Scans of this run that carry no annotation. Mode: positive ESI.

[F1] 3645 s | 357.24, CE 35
mz,intensity
342.14,33
341.18,999
326.90,38
323.26,161
317.95,33

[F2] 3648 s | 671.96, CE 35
mz,intensity
654.27,524
653.19,999
652.23,295
640.00,84
639.38,91
627.81,84
627.11,273
611.39,385
594.92,253
587.22,244
583.19,421
537.16,142
531.18,193
509.54,113
492.27,471
452.50,502
432.00,82
418.07,321
389.29,127
375.76,142
345.36,289
228.15,163

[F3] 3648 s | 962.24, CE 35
mz,intensity
962.03,636
944.99,567
912.54,711
846.61,638
787.56,686
678.94,999
552.21,903

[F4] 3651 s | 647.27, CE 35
mz,intensity
629.20,84
615.24,999
571.28,133
347.11,33
344.91,34
313.15,37
303.10,114
301.20,39
285.19,78

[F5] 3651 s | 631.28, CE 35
mz,intensity
599.25,999

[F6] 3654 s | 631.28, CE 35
mz,intensity
599.22,999

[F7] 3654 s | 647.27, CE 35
mz,intensity
629.24,89
615.13,999
587.38,35
571.34,71
512.18,37
303.02,125
285.10,55
243.23,30

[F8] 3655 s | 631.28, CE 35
mz,intensity
600.29,999
599.11,42

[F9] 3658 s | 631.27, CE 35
mz,intensity
599.18,999

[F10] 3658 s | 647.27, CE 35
mz,intensity
629.11,120
615.15,999
571.32,53
344.96,40
303.11,86
285.26,66

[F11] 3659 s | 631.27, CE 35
mz,intensity
600.19,999

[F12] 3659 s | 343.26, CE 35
mz,intensity
325.19,999
307.10,31

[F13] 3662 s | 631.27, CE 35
mz,intensity
600.26,999
599.46,82

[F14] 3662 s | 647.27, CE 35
mz,intensity
630.25,77
616.18,999
615.36,82
572.23,85
304.24,77
302.98,55

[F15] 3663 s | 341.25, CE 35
mz,intensity
325.20,999
307.20,44

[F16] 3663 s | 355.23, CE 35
mz,intensity
337.21,999
331.49,48
313.80,345
273.86,42
242.96,36

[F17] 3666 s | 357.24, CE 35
mz,intensity
339.25,999
321.19,138
303.28,35

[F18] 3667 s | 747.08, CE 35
mz,intensity
728.09,936
706.03,277
702.60,592
684.51,316
676.48,836
666.84,999
665.45,416
616.03,708
584.21,436
583.59,212
575.39,211
551.95,277
540.33,705

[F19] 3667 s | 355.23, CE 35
mz,intensity
345.70,42
337.16,999
331.77,93
327.08,39
319.19,91
313.82,413
309.10,42
297.18,47
266.81,52

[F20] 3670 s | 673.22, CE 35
mz,intensity
673.61,325
661.00,267
655.91,132
655.16,999
654.36,516
643.94,139
637.05,122
623.53,106
610.09,209
592.10,381
583.37,186
571.43,355
559.44,97
541.11,212
529.84,231
515.01,101
497.13,127
492.94,141
480.75,117
461.16,132
379.52,152
279.38,161

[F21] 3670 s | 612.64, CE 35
mz,intensity
595.12,881
594.16,999
579.98,160
576.31,155
574.03,146
568.26,256
545.37,165
535.10,174
496.67,230
484.30,353
469.82,139
449.15,126
447.09,132
381.38,178
355.25,153
349.98,160
348.28,151
339.19,179
322.96,139
306.07,173
287.45,351
257.00,347

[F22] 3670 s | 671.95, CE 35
mz,intensity
655.05,414
653.22,317
648.55,379
646.45,152
645.30,320
639.09,380
635.26,264
626.44,188
625.23,999
597.62,227
590.26,279
569.45,249
562.94,283
555.48,194
535.51,285
494.20,126
473.29,119
399.16,153
377.16,210
373.06,145
353.24,264
285.05,119

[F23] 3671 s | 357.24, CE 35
mz,intensity
339.27,999
321.24,148
245.00,32

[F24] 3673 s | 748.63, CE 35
mz,intensity
731.12,638
707.81,781
703.52,130
701.83,333
674.54,443
667.31,516
647.51,471
634.80,70
616.26,181
602.53,324
590.29,138
586.59,157
585.94,999
550.86,136
503.08,340
499.98,193
338.24,87
327.14,197
323.83,173
283.09,95

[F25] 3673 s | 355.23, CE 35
mz,intensity
337.21,999
327.25,48
319.29,58
313.89,342
312.91,38
311.03,37
309.15,37
266.71,44
261.28,37
227.14,30

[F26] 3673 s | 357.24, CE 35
mz,intensity
339.22,999
321.26,105
315.26,45

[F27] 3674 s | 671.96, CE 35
mz,intensity
655.27,517
654.00,390
645.78,417
639.36,999
636.00,280
629.30,294
627.04,873
613.74,353
611.51,440
610.76,469
597.31,448
536.33,198
527.68,999
523.50,380
491.22,529
424.28,515
397.01,251
383.41,336
361.23,596
339.32,257
221.03,279
203.39,326

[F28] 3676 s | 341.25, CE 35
mz,intensity
323.21,999
247.30,37
120.99,31

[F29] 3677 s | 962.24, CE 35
mz,intensity
945.45,326
943.94,999
926.56,737
807.98,518
800.24,516
700.16,550

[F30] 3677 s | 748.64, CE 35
mz,intensity
740.47,571
731.58,433
730.63,510
729.80,675
721.68,434
714.90,615
712.25,604
699.89,724
694.06,256
686.11,380
662.82,574
658.09,460
649.30,290
644.96,737
612.75,999
586.45,233
585.81,633
585.19,219
556.35,208
471.10,302
457.39,218
411.40,267

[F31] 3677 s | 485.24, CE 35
mz,intensity
470.33,291
467.33,999
461.14,237
449.07,262
447.15,189
444.60,263
432.10,118
431.40,184
397.46,94
381.24,160
365.26,97
339.22,131
327.20,166
322.99,179
308.19,115
295.19,278
269.28,98
246.90,93
237.29,226
221.21,394
219.26,914
149.30,122

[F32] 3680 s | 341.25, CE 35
mz,intensity
323.19,999
305.22,39
247.24,46
134.97,35

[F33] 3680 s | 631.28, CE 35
mz,intensity
613.31,40
599.19,999

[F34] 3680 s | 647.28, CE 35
mz,intensity
629.19,77
615.20,999
597.20,39
571.25,64
347.19,36
345.17,33
303.14,111
301.11,37
285.25,57

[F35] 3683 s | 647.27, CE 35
mz,intensity
629.14,47
615.25,999
571.17,38
345.10,44
303.16,169
301.06,47
285.23,40

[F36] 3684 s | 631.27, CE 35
mz,intensity
599.17,999

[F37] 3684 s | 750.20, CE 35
mz,intensity
732.10,754
730.76,151
719.99,662
717.38,128
714.35,491
712.13,285
705.64,152
703.80,152
701.70,323
700.67,533
695.19,325
669.46,346
653.50,999
616.40,348
588.26,541
535.43,250
516.10,725
489.39,262
485.84,152
476.27,324
342.06,152

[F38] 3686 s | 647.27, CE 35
mz,intensity
629.33,57
615.19,999
571.25,41
303.06,110
301.05,30
285.13,52

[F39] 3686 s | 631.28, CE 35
mz,intensity
599.21,999

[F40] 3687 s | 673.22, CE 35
mz,intensity
656.77,202
656.14,244
655.30,999
654.14,361
629.20,164
624.60,130
623.22,197
613.19,75
612.32,164
598.51,167
593.86,61
592.94,66
572.14,113
564.86,161
526.33,412
508.40,122
493.37,88
442.73,107
361.13,65
332.12,138
287.46,83
200.08,80

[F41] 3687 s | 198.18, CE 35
mz,intensity
180.04,333
156.00,163
142.04,177
127.89,260
125.04,223
120.86,575
113.99,259
110.93,258
106.95,506
99.95,354
96.95,964
96.12,159
94.96,639
92.98,547
85.85,234
82.87,999
80.84,594
78.89,202
71.95,216
70.93,152
68.88,522
66.76,246

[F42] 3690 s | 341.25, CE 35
mz,intensity
325.21,999
307.26,56

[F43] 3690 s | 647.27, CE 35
mz,intensity
630.17,59
616.20,999
304.05,54
303.03,34
285.15,31

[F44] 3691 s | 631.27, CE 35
mz,intensity
600.21,999
599.47,146

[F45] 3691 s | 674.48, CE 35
mz,intensity
656.61,999
642.17,123
640.83,430
633.29,217
629.70,113
625.34,93
623.25,78
592.68,268
576.52,73
534.39,68
527.41,78
520.46,153
478.28,93
477.63,123
459.38,43
371.46,162
287.15,88
256.29,67

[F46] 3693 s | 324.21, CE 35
mz,intensity
268.10,999
212.07,36

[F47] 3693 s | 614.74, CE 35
mz,intensity
615.05,276
605.82,113
598.52,103
597.12,516
596.25,241
583.64,162
580.68,98
578.50,364
568.31,147
567.38,130
556.28,999
541.40,123
526.41,158
511.54,88
480.38,87
426.01,101
414.78,160
365.61,159
330.50,174
307.10,123
306.04,179
295.17,102

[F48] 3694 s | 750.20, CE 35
mz,intensity
742.15,249
732.77,331
732.08,383
714.14,999
705.97,474
705.34,470
703.77,157
690.80,143
687.70,436
669.18,383
603.48,300
589.48,423
587.85,926
569.33,130
547.21,368
522.45,421
447.97,386
385.21,275

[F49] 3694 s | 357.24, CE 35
mz,intensity
339.18,999
321.27,87
315.90,35

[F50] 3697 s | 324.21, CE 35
mz,intensity
268.11,999
212.04,31

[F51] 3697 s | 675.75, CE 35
mz,intensity
676.02,460
658.43,381
657.69,320
656.98,999
644.16,248
643.41,369
639.15,624
632.30,383
627.32,264
625.01,675
619.99,220
615.40,543
587.89,540
585.74,541
526.33,345
513.79,236
509.95,412
478.05,254
373.14,778
369.22,434
353.06,296
258.10,220

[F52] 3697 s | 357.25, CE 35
mz,intensity
339.24,999
321.23,99

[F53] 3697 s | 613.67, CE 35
mz,intensity
596.23,420
595.40,999
585.89,165
571.65,414
567.52,695
556.26,487
551.07,239
533.47,420
510.33,173
467.03,362
430.30,193
428.84,365
405.94,173
403.13,199
397.24,559
309.40,151
307.01,165
263.02,324
257.93,145
228.18,216
221.14,179
190.73,151

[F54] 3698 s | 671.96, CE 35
mz,intensity
670.03,404
653.97,851
653.03,281
645.24,531
637.11,803
592.19,177
588.51,430
571.66,261
567.28,687
553.29,321
517.83,358
415.52,177
397.22,286
396.18,189
377.10,263
355.34,381
351.30,223
341.37,211
297.44,999
274.15,357
271.15,261
265.58,350

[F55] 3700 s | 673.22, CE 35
mz,intensity
655.36,999
654.63,566
641.23,232
636.39,189
632.09,349
629.45,164
626.90,98
613.85,308
611.06,194
594.26,305
590.95,100
571.70,160
550.27,147
526.23,829
520.38,100
511.42,206
508.68,164
499.44,105
469.66,228
419.37,92
385.23,89
381.23,90

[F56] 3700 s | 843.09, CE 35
mz,intensity
824.06,723
816.34,428
807.30,366
806.02,171
796.01,375
788.29,349
768.23,467
683.26,743
615.67,788
538.42,959
505.19,999
482.56,329
477.21,269

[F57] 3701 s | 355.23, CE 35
mz,intensity
337.19,999
331.40,34
319.26,60
313.76,276
295.02,86
267.03,46

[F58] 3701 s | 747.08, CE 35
mz,intensity
729.07,269
711.06,88
684.16,254
681.75,162
675.31,460
659.20,88
648.87,234
628.97,215
627.83,382
617.27,179
612.09,999
605.53,189
599.32,181
556.75,227
543.16,117
507.19,152
340.97,224

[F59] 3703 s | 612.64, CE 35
mz,intensity
594.35,999
577.30,346
575.98,798
565.88,301
557.40,85
556.35,298
550.88,77
547.72,358
536.16,411
534.81,918
511.24,169
497.35,123
477.89,78
377.44,78
371.80,270
356.32,347
323.21,97
314.23,156
284.68,152
269.10,177
239.29,176
234.96,129

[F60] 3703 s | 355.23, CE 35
mz,intensity
337.17,999
319.30,56
313.72,408
296.86,33
295.39,52
267.10,30
261.32,32
156.94,38

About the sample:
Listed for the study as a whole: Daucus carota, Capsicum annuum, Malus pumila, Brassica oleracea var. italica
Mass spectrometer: LTQ-FT (Thermo Fisher Scientific)
Sample: tissue: fruit; organism: Cucurbita maxima; isolate: KDRI2022_SE62_KP014
Project: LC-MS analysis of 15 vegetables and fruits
